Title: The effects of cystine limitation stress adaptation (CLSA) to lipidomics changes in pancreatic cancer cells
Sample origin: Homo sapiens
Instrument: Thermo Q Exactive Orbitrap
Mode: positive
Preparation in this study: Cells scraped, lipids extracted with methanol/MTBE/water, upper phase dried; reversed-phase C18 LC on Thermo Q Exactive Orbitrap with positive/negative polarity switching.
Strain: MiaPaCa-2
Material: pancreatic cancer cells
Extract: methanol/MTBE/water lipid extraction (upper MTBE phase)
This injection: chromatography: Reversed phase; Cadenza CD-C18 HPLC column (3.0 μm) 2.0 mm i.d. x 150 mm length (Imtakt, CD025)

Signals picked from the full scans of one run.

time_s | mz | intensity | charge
629 | 461.294 | 3.4e5 | -
632 | 522.328 | 9.3e5 | -
632 | 334.259 | 6.3e5 | -
632 | 420.332 | 6.3e5 | -
632 | 423.279 | 3.8e5 | -
632 | 490.265 | 3.6e5 | -
632 | 311.185 | 3.4e5 | -
635 | 364.197 | 1.3e6 | -
635 | 313.126 | 8.6e5 | -
635 | 297.131 | 7.8e5 | -
635 | 454.265 | 7.4e5 | -
635 | 427.194 | 6.6e5 | -
635 | 478.265 | 6.0e5 | -
635 | 459.220 | 5.2e5 | -
635 | 464.249 | 5.1e5 | -
635 | 453.253 | 4.6e5 | -
635 | 524.307 | 4.5e5 | -
635 | 429.152 | 4.4e5 | -
635 | 338.217 | 4.2e5 | -
635 | 499.252 | 3.4e5 | -
638 | 468.441 | 2.7e6 | 1
638 | 278.160 | 2.7e6 | -
638 | 408.223 | 2.3e6 | 1
638 | 413.178 | 1.5e6 | -
638 | 269.099 | 1.4e6 | -
638 | 295.115 | 1.2e6 | -
638 | 369.152 | 1.1e6 | -
638 | 482.260 | 1.0e6 | -
638 | 283.115 | 9.8e5 | -
638 | 341.157 | 9.5e5 | -
638 | 357.152 | 9.5e5 | -
638 | 385.183 | 9.4e5 | -
638 | 350.181 | 9.2e5 | -
638 | 390.212 | 9.0e5 | -
638 | 457.205 | 8.7e5 | -
638 | 397.183 | 8.6e5 | -
638 | 353.157 | 8.5e5 | -
638 | 462.270 | 8.0e5 | -
638 | 487.215 | 7.8e5 | -
638 | 510.291 | 7.6e5 | -
